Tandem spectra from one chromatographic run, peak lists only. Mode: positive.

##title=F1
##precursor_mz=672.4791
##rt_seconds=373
| m/z | I (%) |
| ----- | ----- |
| 108.0802 | 53 |
| 117.0854 | 100 |
| 137.1038 | 77 |
| 166.1229 | 44 |
| 175.1281 | 93 |
| 186.1232 | 33 |
| 195.1454 | 41 |
| 233.1734 | 48 |
| 423.3616 | 28 |
| 505.3318 | 33 |
//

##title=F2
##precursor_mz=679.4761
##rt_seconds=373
| m/z | I (%) |
| ----- | ----- |
| 117.0864 | 5 |
| 337.1045 | 31 |
| 338.1063 | 5 |
| 365.1365 | 100 |
| 366.1324 | 20 |
| 429.2802 | 5 |
| 438.2882 | 9 |
| 447.2909 | 4 |
| 496.3274 | 5 |
| 677.5154 | 5 |
//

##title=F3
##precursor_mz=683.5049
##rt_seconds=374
| m/z | I (%) |
| ----- | ----- |
| 175.1304 | 13 |
| 337.1041 | 20 |
| 338.1063 | 12 |
| 365.1357 | 35 |
| 366.1406 | 43 |
| 367.1461 | 12 |
| 467.3098 | 9 |
| 603.4407 | 14 |
| 681.4923 | 14 |
| 683.5058 | 100 |
//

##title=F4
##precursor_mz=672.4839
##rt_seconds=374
| m/z | I (%) |
| ----- | ----- |
| 101.0905 | 45 |
| 108.0796 | 91 |
| 117.0869 | 86 |
| 137.1018 | 73 |
| 175.1278 | 100 |
| 186.1214 | 43 |
| 195.8020 | 64 |
| 233.1737 | 44 |
| 244.1656 | 70 |
| 273.1913 | 43 |
//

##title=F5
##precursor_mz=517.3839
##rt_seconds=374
| m/z | I (%) |
| ----- | ----- |
| 87.0483 | 10 |
| 108.0825 | 9 |
| 175.1316 | 10 |
| 233.1130 | 98 |
| 234.1024 | 9 |
| 234.1788 | 10 |
| 235.1277 | 19 |
| 244.1747 | 9 |
| 273.2053 | 9 |
| 517.3853 | 100 |
//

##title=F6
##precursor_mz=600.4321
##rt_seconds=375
| m/z | I (%) |
| ----- | ----- |
| 81.0236 | 43 |
| 115.1056 | 62 |
| 117.0873 | 38 |
| 173.1524 | 100 |
| 214.1529 | 79 |
| 233.1757 | 29 |
| 243.1742 | 72 |
| 289.2347 | 39 |
| 301.2168 | 24 |
| 371.2410 | 33 |
//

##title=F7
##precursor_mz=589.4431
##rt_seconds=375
| m/z | I (%) |
| ----- | ----- |
| 115.1072 | 61 |
| 117.0863 | 100 |
| 173.1514 | 42 |
| 174.1422 | 15 |
| 175.1301 | 61 |
| 231.2165 | 13 |
| 233.1708 | 14 |
| 558.0206 | 14 |
| 586.0443 | 23 |
| 589.4349 | 17 |
//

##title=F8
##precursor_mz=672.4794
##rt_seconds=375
| m/z | I (%) |
| ----- | ----- |
| 99.0739 | 41 |
| 108.0798 | 99 |
| 115.0712 | 39 |
| 117.0849 | 100 |
| 137.1021 | 60 |
| 166.1230 | 65 |
| 175.1316 | 100 |
| 195.1475 | 45 |
| 233.1755 | 64 |
| 563.3783 | 37 |
//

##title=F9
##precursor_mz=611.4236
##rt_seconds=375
| m/z | I (%) |
| ----- | ----- |
| 115.1042 | 4 |
| 205.1881 | 5 |
| 279.2357 | 3 |
| 289.2379 | 4 |
| 313.2754 | 4 |
| 411.3608 | 5 |
| 423.3638 | 15 |
| 424.3710 | 5 |
| 609.4338 | 11 |
| 611.4227 | 100 |
//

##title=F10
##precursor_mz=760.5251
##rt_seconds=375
| m/z | I (%) |
| ----- | ----- |
| 108.0801 | 45 |
| 115.0695 | 35 |
| 117.0859 | 96 |
| 137.1025 | 60 |
| 166.1255 | 25 |
| 175.1290 | 89 |
| 204.1502 | 38 |
| 233.1730 | 100 |
| 262.1938 | 39 |
| 291.2173 | 29 |
//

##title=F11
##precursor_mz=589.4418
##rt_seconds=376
| m/z | I (%) |
| ----- | ----- |
| 115.0689 | 9 |
| 115.1068 | 63 |
| 117.0855 | 100 |
| 118.0866 | 9 |
| 173.1503 | 52 |
| 174.1433 | 8 |
| 175.1297 | 97 |
| 233.1695 | 34 |
| 291.2173 | 13 |
| 587.4667 | 8 |
//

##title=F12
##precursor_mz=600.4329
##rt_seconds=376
| m/z | I (%) |
| ----- | ----- |
| 81.0251 | 33 |
| 115.1048 | 61 |
| 117.0862 | 48 |
| 173.1508 | 100 |
| 185.1315 | 86 |
| 214.1550 | 77 |
| 231.1915 | 42 |
| 233.1704 | 27 |
| 243.1762 | 85 |
| 445.3111 | 30 |
//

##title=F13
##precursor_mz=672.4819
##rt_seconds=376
| m/z | I (%) |
| ----- | ----- |
| 108.0802 | 69 |
| 115.0721 | 45 |
| 117.0860 | 100 |
| 137.1028 | 56 |
| 157.1198 | 41 |
| 166.1217 | 57 |
| 175.1293 | 73 |
| 195.8015 | 42 |
| 215.1493 | 70 |
| 233.1734 | 71 |
//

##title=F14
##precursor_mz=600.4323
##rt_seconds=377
| m/z | I (%) |
| ----- | ----- |
| 81.0237 | 55 |
| 115.1082 | 60 |
| 117.0866 | 38 |
| 173.1510 | 99 |
| 175.1280 | 24 |
| 185.1311 | 84 |
| 214.1546 | 100 |
| 231.1943 | 25 |
| 243.1761 | 34 |
| 289.2390 | 26 |
//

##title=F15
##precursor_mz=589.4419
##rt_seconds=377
| m/z | I (%) |
| ----- | ----- |
| 115.1057 | 48 |
| 117.0866 | 100 |
| 145.1181 | 22 |
| 173.1515 | 50 |
| 175.1302 | 60 |
| 231.1952 | 9 |
| 233.1712 | 30 |
| 291.2133 | 18 |
| 349.2639 | 11 |
| 411.3669 | 10 |
//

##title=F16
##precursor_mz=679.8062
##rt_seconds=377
| m/z | I (%) |
| ----- | ----- |
| 175.1287 | 9 |
| 244.1654 | 8 |
| 267.1753 | 7 |
| 337.1045 | 57 |
| 338.1075 | 9 |
| 365.1364 | 100 |
| 366.1394 | 23 |
| 367.1466 | 8 |
| 409.2639 | 8 |
| 438.2872 | 7 |
//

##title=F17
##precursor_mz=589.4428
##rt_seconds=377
| m/z | I (%) |
| ----- | ----- |
| 99.0758 | 9 |
| 115.1085 | 51 |
| 117.0857 | 100 |
| 173.1500 | 49 |
| 174.1512 | 12 |
| 175.1305 | 47 |
| 231.1968 | 7 |
| 233.1727 | 28 |
| 586.0489 | 9 |
| 589.4485 | 9 |
//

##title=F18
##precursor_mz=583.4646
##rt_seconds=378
| m/z | I (%) |
| ----- | ----- |
| 81.0629 | 18 |
| 189.1105 | 19 |
| 395.3659 | 100 |
| 396.3715 | 36 |
| 413.3773 | 16 |
| 558.0169 | 15 |
| 580.4586 | 15 |
| 580.5750 | 16 |
| 581.5117 | 13 |
| 583.4575 | 65 |
//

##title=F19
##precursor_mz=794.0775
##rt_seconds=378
| m/z | I (%) |
| ----- | ----- |
| 108.0807 | 30 |
| 115.0694 | 34 |
| 117.0859 | 43 |
| 137.1053 | 40 |
| 166.1254 | 26 |
| 175.1311 | 99 |
| 204.1519 | 50 |
| 233.1743 | 100 |
| 262.1951 | 54 |
| 291.2161 | 54 |
//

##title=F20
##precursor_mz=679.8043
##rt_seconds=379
| m/z | I (%) |
| ----- | ----- |
| 117.0869 | 5 |
| 186.1195 | 5 |
| 247.8268 | 7 |
| 337.1039 | 44 |
| 338.1085 | 6 |
| 365.1356 | 100 |
| 366.1401 | 19 |
| 367.1384 | 5 |
| 438.7908 | 6 |
| 467.3068 | 5 |
//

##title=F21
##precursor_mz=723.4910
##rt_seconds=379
| m/z | I (%) |
| ----- | ----- |
| 117.0858 | 22 |
| 175.1306 | 17 |
| 439.1980 | 12 |
| 495.2656 | 28 |
| 551.3305 | 47 |
| 607.3916 | 46 |
| 608.3937 | 16 |
| 663.4554 | 100 |
| 664.4545 | 52 |
| 685.4357 | 31 |
//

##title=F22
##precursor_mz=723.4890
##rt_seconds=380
| m/z | I (%) |
| ----- | ----- |
| 495.2672 | 31 |
| 496.2718 | 12 |
| 551.3307 | 25 |
| 552.3286 | 12 |
| 607.3909 | 44 |
| 608.3940 | 17 |
| 663.4521 | 100 |
| 664.4585 | 44 |
| 665.4558 | 14 |
| 685.4322 | 18 |
//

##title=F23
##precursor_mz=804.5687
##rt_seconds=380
| m/z | I (%) |
| ----- | ----- |
| 117.0844 | 82 |
| 186.1220 | 81 |
| 215.1424 | 100 |
| 244.1628 | 85 |
| 273.1873 | 92 |
| 302.2119 | 64 |
| 447.2913 | 73 |
| 505.3327 | 60 |
| 563.3778 | 54 |
| 679.4636 | 57 |
//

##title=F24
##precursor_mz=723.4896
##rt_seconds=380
| m/z | I (%) |
| ----- | ----- |
| 495.2671 | 24 |
| 496.2677 | 9 |
| 551.3276 | 35 |
| 552.3326 | 11 |
| 607.3930 | 43 |
| 608.3941 | 14 |
| 663.4542 | 100 |
| 664.4570 | 49 |
| 665.4602 | 10 |
| 685.4340 | 20 |
//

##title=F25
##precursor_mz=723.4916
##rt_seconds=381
| m/z | I (%) |
| ----- | ----- |
| 495.2649 | 25 |
| 496.2678 | 9 |
| 551.3301 | 29 |
| 552.3323 | 9 |
| 607.3926 | 46 |
| 608.3952 | 18 |
| 663.4541 | 100 |
| 664.4590 | 38 |
| 665.4642 | 12 |
| 685.4357 | 17 |
//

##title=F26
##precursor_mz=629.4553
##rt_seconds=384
| m/z | I (%) |
| ----- | ----- |
| 81.0223 | 9 |
| 115.1070 | 8 |
| 117.0862 | 14 |
| 173.1532 | 14 |
| 185.1314 | 7 |
| 214.1551 | 14 |
| 231.1913 | 7 |
| 243.1720 | 9 |
| 427.3126 | 6 |
| 627.4801 | 100 |
//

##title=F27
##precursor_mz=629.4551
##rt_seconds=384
| m/z | I (%) |
| ----- | ----- |
| 81.0240 | 12 |
| 115.1077 | 19 |
| 117.0851 | 16 |
| 173.1513 | 10 |
| 175.1295 | 8 |
| 185.1322 | 15 |
| 214.1552 | 26 |
| 231.1927 | 13 |
| 411.3719 | 9 |
| 627.4805 | 100 |
//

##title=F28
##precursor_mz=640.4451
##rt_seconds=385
| m/z | I (%) |
| ----- | ----- |
| 231.1922 | 7 |
| 243.1716 | 5 |
| 325.1949 | 8 |
| 337.1030 | 8 |
| 411.3687 | 13 |
| 637.4124 | 5 |
| 637.4846 | 7 |
| 637.9503 | 5 |
| 638.5192 | 5 |
| 640.4459 | 100 |
//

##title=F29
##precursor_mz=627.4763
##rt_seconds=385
| m/z | I (%) |
| ----- | ----- |
| 81.0255 | 8 |
| 117.0870 | 9 |
| 173.1527 | 22 |
| 175.1322 | 9 |
| 185.1319 | 17 |
| 214.1530 | 22 |
| 231.1951 | 9 |
| 624.0360 | 90 |
| 625.0384 | 15 |
| 627.4821 | 100 |
//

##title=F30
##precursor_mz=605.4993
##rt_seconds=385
| m/z | I (%) |
| ----- | ----- |
| 175.1343 | 7 |
| 297.2775 | 100 |
| 298.2820 | 28 |
| 299.2912 | 6 |
| 365.1359 | 15 |
| 401.0623 | 7 |
| 602.4830 | 7 |
| 602.5161 | 6 |
| 603.4703 | 19 |
| 605.5030 | 11 |
//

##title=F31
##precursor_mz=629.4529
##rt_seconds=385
| m/z | I (%) |
| ----- | ----- |
| 115.1074 | 28 |
| 117.0876 | 17 |
| 173.1492 | 51 |
| 175.1336 | 12 |
| 185.1335 | 28 |
| 214.1519 | 29 |
| 231.1941 | 12 |
| 243.1729 | 15 |
| 301.2151 | 12 |
| 627.4796 | 100 |
//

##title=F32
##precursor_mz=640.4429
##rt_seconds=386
| m/z | I (%) |
| ----- | ----- |
| 173.1500 | 2 |
| 178.1218 | 2 |
| 244.1633 | 2 |
| 301.2218 | 3 |
| 325.1985 | 3 |
| 411.3614 | 3 |
| 637.4379 | 4 |
| 637.5042 | 4 |
| 637.9631 | 4 |
| 640.4462 | 100 |
//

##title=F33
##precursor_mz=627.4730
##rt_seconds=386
| m/z | I (%) |
| ----- | ----- |
| 81.0255 | 23 |
| 115.1071 | 49 |
| 117.0867 | 29 |
| 173.1527 | 85 |
| 185.1292 | 26 |
| 214.1538 | 33 |
| 243.1730 | 14 |
| 272.1957 | 16 |
| 624.0359 | 100 |
| 627.4813 | 64 |
//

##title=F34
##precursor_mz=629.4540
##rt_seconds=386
| m/z | I (%) |
| ----- | ----- |
| 115.1079 | 88 |
| 117.0864 | 56 |
| 173.1515 | 89 |
| 175.1286 | 34 |
| 185.1320 | 53 |
| 214.1544 | 95 |
| 231.1932 | 46 |
| 272.1949 | 28 |
| 371.2394 | 29 |
| 627.4798 | 100 |
//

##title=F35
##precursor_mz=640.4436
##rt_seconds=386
| m/z | I (%) |
| ----- | ----- |
| 115.1092 | 3 |
| 219.1762 | 2 |
| 231.1928 | 2 |
| 325.1955 | 5 |
| 337.1012 | 6 |
| 620.5187 | 2 |
| 637.4468 | 3 |
| 637.4965 | 3 |
| 637.9640 | 3 |
| 640.4438 | 100 |
//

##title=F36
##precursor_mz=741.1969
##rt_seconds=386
| m/z | I (%) |
| ----- | ----- |
| 117.0856 | 27 |
| 262.2502 | 32 |
| 281.0504 | 32 |
| 299.0594 | 100 |
| 415.0374 | 38 |
| 503.1083 | 59 |
| 504.1062 | 31 |
| 562.5280 | 24 |
| 724.5710 | 27 |
| 739.5295 | 33 |
//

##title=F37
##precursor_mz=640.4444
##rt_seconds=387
| m/z | I (%) |
| ----- | ----- |
| 173.1505 | 6 |
| 214.1483 | 4 |
| 243.1761 | 5 |
| 325.1949 | 4 |
| 621.5303 | 2 |
| 637.4894 | 4 |
| 637.9661 | 2 |
| 638.4722 | 4 |
| 638.5092 | 4 |
| 640.4459 | 100 |
//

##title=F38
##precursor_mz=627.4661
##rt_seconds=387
| m/z | I (%) |
| ----- | ----- |
| 115.1058 | 21 |
| 173.1516 | 27 |
| 175.1314 | 16 |
| 214.1497 | 17 |
| 233.1743 | 14 |
| 243.1761 | 19 |
| 272.1925 | 14 |
| 323.2953 | 17 |
| 624.0338 | 100 |
| 625.0312 | 20 |
//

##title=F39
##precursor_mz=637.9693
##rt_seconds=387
| m/z | I (%) |
| ----- | ----- |
| 215.1567 | 40 |
| 217.1130 | 31 |
| 231.1945 | 25 |
| 325.1938 | 100 |
| 337.1070 | 74 |
| 353.1944 | 25 |
| 592.8047 | 29 |
| 635.4630 | 54 |
| 636.4684 | 39 |
| 637.9742 | 62 |
//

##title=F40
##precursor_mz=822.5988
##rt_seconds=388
| m/z | I (%) |
| ----- | ----- |
| 108.0788 | 27 |
| 117.0863 | 93 |
| 137.1022 | 27 |
| 157.1198 | 31 |
| 166.1239 | 51 |
| 175.1289 | 100 |
| 204.1526 | 36 |
| 233.1701 | 37 |
| 262.1931 | 52 |
| 291.2125 | 38 |
//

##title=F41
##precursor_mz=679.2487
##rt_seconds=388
| m/z | I (%) |
| ----- | ----- |
| 186.1200 | 8 |
| 267.1740 | 5 |
| 273.1835 | 5 |
| 337.1035 | 56 |
| 338.1050 | 14 |
| 365.1340 | 100 |
| 366.1375 | 32 |
| 409.2682 | 6 |
| 496.3208 | 6 |
| 677.4821 | 7 |
//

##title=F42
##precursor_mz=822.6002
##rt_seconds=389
| m/z | I (%) |
| ----- | ----- |
| 99.0747 | 41 |
| 108.0824 | 41 |
| 115.0691 | 62 |
| 117.0863 | 100 |
| 157.1176 | 32 |
| 175.1303 | 89 |
| 204.1527 | 54 |
| 233.1728 | 88 |
| 262.1914 | 32 |
| 291.2166 | 51 |
//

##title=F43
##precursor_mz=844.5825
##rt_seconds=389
| m/z | I (%) |
| ----- | ----- |
| 117.0879 | 8 |
| 175.1333 | 5 |
| 447.2915 | 8 |
| 563.3808 | 5 |
| 840.6598 | 6 |
| 841.5861 | 8 |
| 841.9247 | 6 |
| 842.2445 | 8 |
| 842.6049 | 16 |
| 844.5789 | 100 |
//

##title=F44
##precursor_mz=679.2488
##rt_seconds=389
| m/z | I (%) |
| ----- | ----- |
| 117.0845 | 4 |
| 175.1315 | 4 |
| 233.1745 | 4 |
| 337.1030 | 46 |
| 338.1077 | 14 |
| 365.1356 | 100 |
| 366.1394 | 23 |
| 367.1440 | 4 |
| 496.3413 | 4 |
| 677.4747 | 6 |
//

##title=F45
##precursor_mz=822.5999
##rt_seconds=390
| m/z | I (%) |
| ----- | ----- |
| 115.0704 | 48 |
| 117.0870 | 95 |
| 137.1033 | 45 |
| 166.1240 | 34 |
| 175.1299 | 87 |
| 204.1510 | 32 |
| 233.1724 | 100 |
| 262.1935 | 50 |
| 291.2162 | 36 |
| 349.2594 | 33 |
//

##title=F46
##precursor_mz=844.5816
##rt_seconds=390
| m/z | I (%) |
| ----- | ----- |
| 157.1001 | 3 |
| 215.1422 | 5 |
| 737.4930 | 4 |
| 840.6711 | 5 |
| 841.5845 | 8 |
| 841.9161 | 6 |
| 842.0976 | 6 |
| 842.2495 | 5 |
| 842.6004 | 5 |
| 844.5796 | 100 |
//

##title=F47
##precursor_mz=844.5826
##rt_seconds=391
| m/z | I (%) |
| ----- | ----- |
| 117.0847 | 4 |
| 186.1250 | 5 |
| 233.1756 | 3 |
| 365.1371 | 3 |
| 841.5905 | 5 |
| 841.9213 | 3 |
| 842.0857 | 7 |
| 842.2546 | 6 |
| 842.5825 | 5 |
| 844.5817 | 100 |
//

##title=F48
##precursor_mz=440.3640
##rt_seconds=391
| m/z | I (%) |
| ----- | ----- |
| 171.1183 | 11 |
| 191.1765 | 19 |
| 255.2104 | 66 |
| 256.2127 | 13 |
| 287.1770 | 11 |
| 297.2502 | 14 |
| 367.3359 | 30 |
| 368.3490 | 12 |
| 425.3218 | 15 |
| 440.3620 | 100 |
//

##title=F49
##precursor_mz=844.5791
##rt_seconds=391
| m/z | I (%) |
| ----- | ----- |
| 175.1279 | 2 |
| 186.1177 | 2 |
| 215.1504 | 2 |
| 244.1641 | 3 |
| 840.6531 | 2 |
| 841.5795 | 5 |
| 841.9128 | 3 |
| 842.0989 | 9 |
| 842.5978 | 11 |
| 844.5803 | 100 |
//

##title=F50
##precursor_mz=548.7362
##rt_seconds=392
| m/z | I (%) |
| ----- | ----- |
| 108.0801 | 45 |
| 117.0865 | 100 |
| 137.1010 | 29 |
| 166.1277 | 18 |
| 175.1316 | 35 |
| 176.1353 | 12 |
| 204.1540 | 14 |
| 233.1701 | 23 |
| 291.2238 | 14 |
| 337.0999 | 23 |
//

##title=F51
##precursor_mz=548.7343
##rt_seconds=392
| m/z | I (%) |
| ----- | ----- |
| 79.0603 | 21 |
| 87.0376 | 37 |
| 99.0705 | 20 |
| 108.0800 | 71 |
| 115.0716 | 30 |
| 117.0871 | 100 |
| 137.1038 | 62 |
| 175.1283 | 75 |
| 233.1710 | 46 |
| 291.2127 | 23 |
//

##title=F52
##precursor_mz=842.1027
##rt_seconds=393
| m/z | I (%) |
| ----- | ----- |
| 108.0815 | 47 |
| 117.0849 | 69 |
| 175.1304 | 68 |
| 186.1228 | 100 |
| 233.1738 | 66 |
| 331.2282 | 35 |
| 505.3332 | 37 |
| 679.4575 | 42 |
| 839.6448 | 58 |
| 842.1013 | 48 |
//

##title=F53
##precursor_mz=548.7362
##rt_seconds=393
| m/z | I (%) |
| ----- | ----- |
| 87.0371 | 19 |
| 99.0749 | 23 |
| 108.0802 | 72 |
| 115.0713 | 21 |
| 117.0860 | 100 |
| 137.1029 | 70 |
| 166.1238 | 21 |
| 175.1296 | 80 |
| 233.1719 | 39 |
| 337.1014 | 17 |
//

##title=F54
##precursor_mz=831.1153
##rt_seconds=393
| m/z | I (%) |
| ----- | ----- |
| 117.0864 | 86 |
| 175.1295 | 70 |
| 186.1219 | 64 |
| 215.1427 | 88 |
| 233.1729 | 73 |
| 244.1638 | 100 |
| 273.1855 | 86 |
| 447.2949 | 67 |
| 621.4196 | 67 |
| 829.5607 | 64 |
//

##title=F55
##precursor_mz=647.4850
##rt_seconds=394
| m/z | I (%) |
| ----- | ----- |
| 115.0719 | 5 |
| 115.1078 | 11 |
| 117.0849 | 11 |
| 173.1510 | 11 |
| 175.1328 | 12 |
| 233.1702 | 8 |
| 291.2119 | 4 |
| 337.1024 | 100 |
| 338.1097 | 10 |
| 645.4822 | 5 |
//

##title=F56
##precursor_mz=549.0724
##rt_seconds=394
| m/z | I (%) |
| ----- | ----- |
| 99.0784 | 19 |
| 101.0902 | 18 |
| 108.0792 | 75 |
| 117.0868 | 100 |
| 137.1026 | 72 |
| 157.1186 | 17 |
| 166.1251 | 25 |
| 175.1299 | 30 |
| 233.1753 | 40 |
| 262.2493 | 24 |
//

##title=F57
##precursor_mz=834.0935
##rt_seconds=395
| m/z | I (%) |
| ----- | ----- |
| 117.0856 | 69 |
| 175.1285 | 78 |
| 186.1203 | 83 |
| 215.1442 | 78 |
| 233.1742 | 50 |
| 244.1643 | 82 |
| 273.1867 | 100 |
| 302.2076 | 68 |
| 331.2257 | 51 |
| 563.3760 | 52 |
//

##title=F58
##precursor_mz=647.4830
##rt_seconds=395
| m/z | I (%) |
| ----- | ----- |
| 87.0374 | 4 |
| 115.0708 | 5 |
| 115.1079 | 20 |
| 117.0854 | 25 |
| 173.1506 | 10 |
| 175.1289 | 24 |
| 233.1761 | 8 |
| 291.2208 | 8 |
| 337.1034 | 100 |
| 338.1082 | 8 |
//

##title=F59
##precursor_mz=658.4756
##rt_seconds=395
| m/z | I (%) |
| ----- | ----- |
| 115.1064 | 100 |
| 117.0866 | 35 |
| 173.1528 | 59 |
| 175.1307 | 31 |
| 185.1304 | 28 |
| 214.1541 | 79 |
| 231.1921 | 29 |
| 272.1960 | 23 |
| 297.2738 | 20 |
| 411.3595 | 26 |
//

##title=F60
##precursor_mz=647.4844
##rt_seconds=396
| m/z | I (%) |
| ----- | ----- |
| 99.0764 | 7 |
| 115.1066 | 36 |
| 117.0874 | 48 |
| 173.1508 | 27 |
| 175.1304 | 35 |
| 231.1951 | 7 |
| 233.1753 | 25 |
| 291.2095 | 7 |
| 337.1058 | 100 |
| 338.1086 | 10 |
//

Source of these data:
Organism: Homo sapiens
Mass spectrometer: maXis
Study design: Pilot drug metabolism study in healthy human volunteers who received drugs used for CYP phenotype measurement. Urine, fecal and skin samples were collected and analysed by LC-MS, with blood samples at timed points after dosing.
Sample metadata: material: skin; clinical group: healthy
Dataset: DrugMetabolism
